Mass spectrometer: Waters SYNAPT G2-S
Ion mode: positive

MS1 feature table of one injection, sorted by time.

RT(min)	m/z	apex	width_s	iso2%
2.47	344.280	2.3e2	2	-
2.48	187.126	1.3e2	4	-
2.49	325.211	2.0e2	2	-
2.49	256.966	1.4e2	2	-
2.49	448.255	1.7e2	4	-
2.49	139.123	2.6e2	2	-
2.49	446.268	2.5e2	2	-
2.49	157.975	1.4e2	3	-
2.50	98.962	1.8e2	1	-
2.51	256.963	2.1e2	1	-
2.51	194.116	1.9e2	2	-
2.51	59.060	2.0e2	1	-
2.52	331.215	2.4e2	2	-
2.52	344.279	1.8e2	2	-
2.54	331.211	2.2e2	1	-
2.54	447.269	2.0e2	1	-
2.55	158.012	3.1e2	2	-
2.55	279.093	1.9e2	3	-
2.56	325.214	1.3e2	2	-
2.56	124.024	1.3e2	3	-
2.57	59.061	1.3e2	2	-
2.57	175.625	1.7e2	1	-
2.57	491.283	2.6e2	2	-
2.58	446.271	2.7e2	2	-
2.59	447.272	1.4e2	1	-
2.59	153.137	1.4e2	1	-
2.60	301.286	1.6e2	5	-
2.62	492.280	2.2e2	2	-
2.63	388.180	1.8e2	2	-
2.63	279.095	2.3e2	1	-
2.64	139.123	2.2e2	2	-
2.64	187.127	1.7e2	5	-
2.65	175.626	2.2e2	4	-
2.66	301.285	1.8e2	4	-
2.66	230.249	1.6e2	3	-
2.69	256.963	2.6e2	3	-
2.69	124.024	1.6e2	3	-
2.70	331.714	1.4e2	3	-
2.70	194.118	2.4e2	4	-
2.71	59.061	1.5e2	2	-
2.72	229.050	1.9e2	2	-
2.72	205.162	1.8e2	1	-
2.73	344.281	2.2e2	2	-
2.73	240.232	2.9e2	1	-
2.74	171.114	1.8e2	3	-
2.74	125.107	1.4e2	4	-
2.76	331.212	2.9e2	1	-
2.76	157.975	2.5e2	1	-
2.77	448.258	2.6e2	2	-
2.77	167.154	2.6e2	2	-
2.78	325.213	1.5e2	5	-
2.78	150.115	1.3e2	2	-
2.79	446.261	2.7e2	1	-
2.80	301.284	1.9e2	1	-
2.80	129.102	2.4e2	2	-
2.81	171.113	1.8e2	1	-
2.82	448.251	1.9e2	2	-
2.82	325.211	1.6e2	2	-
2.83	291.134	2.6e2	1	-
2.83	391.202	1.4e2	2	-
2.84	104.070	1.9e2	2	-
2.84	279.094	1.9e2	3	-
2.84	513.307	1.4e2	2	-
2.84	301.286	1.6e2	1	-
2.84	187.127	1.4e2	1	-
2.85	421.233	1.6e2	1	-
2.85	492.277	1.5e2	2	-
2.86	279.091	1.5e2	1	-
2.87	446.271	2.4e2	3	-
2.87	147.011	1.7e2	1	-
2.87	514.298	1.7e2	3	-
2.87	171.149	2.9e2	3	-
2.87	155.973	1.3e2	2	-
2.87	199.180	1.7e2	4	-
2.88	301.286	1.6e2	3	-
2.88	421.238	1.4e2	2	-
2.91	256.964	1.4e2	4	-
2.92	279.098	1.9e2	3	-
2.92	124.024	1.3e2	4	-
2.92	256.966	1.8e2	3	-
2.92	342.724	1.8e2	2	-
2.93	171.113	1.5e2	1	-
2.94	167.154	2.4e2	4	-
2.94	301.284	2.1e2	2	-
2.94	171.149	2.7e2	3	-
2.95	477.264	1.4e2	1	-
2.96	344.280	1.8e2	1	-
2.96	194.118	1.8e2	2	-
2.97	129.102	1.7e2	2	-
2.97	157.976	1.5e2	3	-
2.98	374.317	2.2e2	2	-
2.98	175.625	2.1e2	4	-
2.98	139.124	3.0e2	1	-
2.98	331.713	1.3e2	3	-
2.99	59.061	1.6e2	4	-
3.00	147.009	1.7e2	1	-
3.01	279.094	1.7e2	3	-
3.02	139.123	1.9e2	1	-
3.03	157.975	1.5e2	2	-
3.03	199.179	1.4e2	1	-
3.05	150.113	2.1e2	1	-
3.05	256.964	1.6e2	3	-
3.05	149.023	1.6e2	1	-
3.05	167.154	2.7e2	5	-
3.05	331.211	2.3e2	1	-
3.06	301.286	2.2e2	2	-
3.06	279.093	2.4e2	2	-
3.07	477.261	1.5e2	2	-
3.07	448.255	2.4e2	2	-
3.08	199.181	2.2e2	2	-
3.08	158.013	3.0e2	4	-
3.08	374.314	2.3e2	4	-
3.09	342.722	1.3e2	4	-
3.10	129.103	1.9e2	1	-
3.10	448.264	1.4e2	3	-
3.10	157.974	1.7e2	3	-
3.13	194.118	1.7e2	4	-
3.14	331.213	1.6e2	2	-
3.15	447.273	1.5e2	2	-
3.16	274.177	1.9e2	2	-
3.16	180.978	1.6e2	2	-
3.16	194.115	1.5e2	1	-
3.17	365.211	2.0e2	1	-
3.17	270.040	1.8e2	2	-
3.17	492.282	1.7e2	3	-
3.17	308.708	2.2e2	2	-
3.17	157.975	1.3e2	3	-
3.18	446.264	3.0e2	2	-
3.18	331.719	2.3e2	2	-
3.19	194.118	1.6e2	2	-
3.19	514.290	1.4e2	2	-
3.20	139.123	2.4e2	2	-
3.20	491.272	2.2e2	2	-
3.20	448.257	1.6e2	3	-
3.20	175.626	1.6e2	3	-
3.20	301.285	1.5e2	1	-
3.21	477.262	1.7e2	2	-
3.21	248.056	2.8e2	3	-
3.21	256.964	1.4e2	2	-
3.22	129.102	1.6e2	4	-
3.23	167.154	2.6e2	2	-
3.23	170.011	2.5e2	2	-
3.23	301.286	2.3e2	1	-
3.23	248.057	2.1e2	3	-
3.23	344.280	1.7e2	2	-
3.24	331.212	2.3e2	2	-
3.24	325.215	1.5e2	3	-
3.25	108.011	1.5e2	2	-
3.25	477.262	1.8e2	1	-
3.25	558.325	1.3e2	4	-
3.26	374.315	1.4e2	2	-
3.26	448.255	2.5e2	3	-
3.27	59.061	1.6e2	3	-
3.28	256.966	2.0e2	1	-
3.28	171.149	2.4e2	4	-
3.28	147.011	1.4e2	6	-
3.29	167.154	2.7e2	4	-
3.29	157.976	1.5e2	1	-
3.30	194.118	1.6e2	1	-
3.30	374.317	1.3e2	2	-
3.30	446.267	2.9e2	2	-
3.31	308.707	2.2e2	1	-
3.32	491.280	2.7e2	3	-
3.32	291.138	2.6e2	3	-
3.35	149.023	1.9e2	3	-
3.36	491.285	2.1e2	1	-
3.36	150.113	1.7e2	4	-
3.36	463.245	1.4e2	3	-
3.37	157.975	1.9e2	3	-
3.37	446.273	2.7e2	1	-
3.37	180.978	1.6e2	2	-
3.38	205.162	2.2e2	1	-
3.38	448.254	2.1e2	5	-
3.38	344.279	1.5e2	2	-
3.39	331.715	1.5e2	2	-
3.39	301.286	2.4e2	1	-
3.40	262.981	1.4e2	2	-
3.41	194.118	1.5e2	1	-
3.41	175.625	2.0e2	2	-
3.42	129.102	2.2e2	2	-
3.42	171.148	2.2e2	1	-
3.42	240.231	1.7e2	3	-
3.43	230.248	1.5e2	7	-
3.44	199.180	1.4e2	2	-
3.44	229.050	1.6e2	3	-
3.44	158.013	2.8e2	2	-
3.44	374.314	1.9e2	2	-
3.44	446.273	1.8e2	1	-
3.46	157.974	1.4e2	1	-
3.46	301.283	1.5e2	2	-
3.47	129.102	1.7e2	4	-
3.47	171.149	2.2e2	6	-
3.47	514.291	1.3e2	4	-
3.48	240.231	2.4e2	2	-
3.48	205.163	1.5e2	3	-
3.49	301.285	2.8e2	1	-
3.49	171.112	2.3e2	2	-
3.50	187.126	1.3e2	2	-
3.52	59.061	1.8e2	3	-
3.52	448.255	2.2e2	3	-
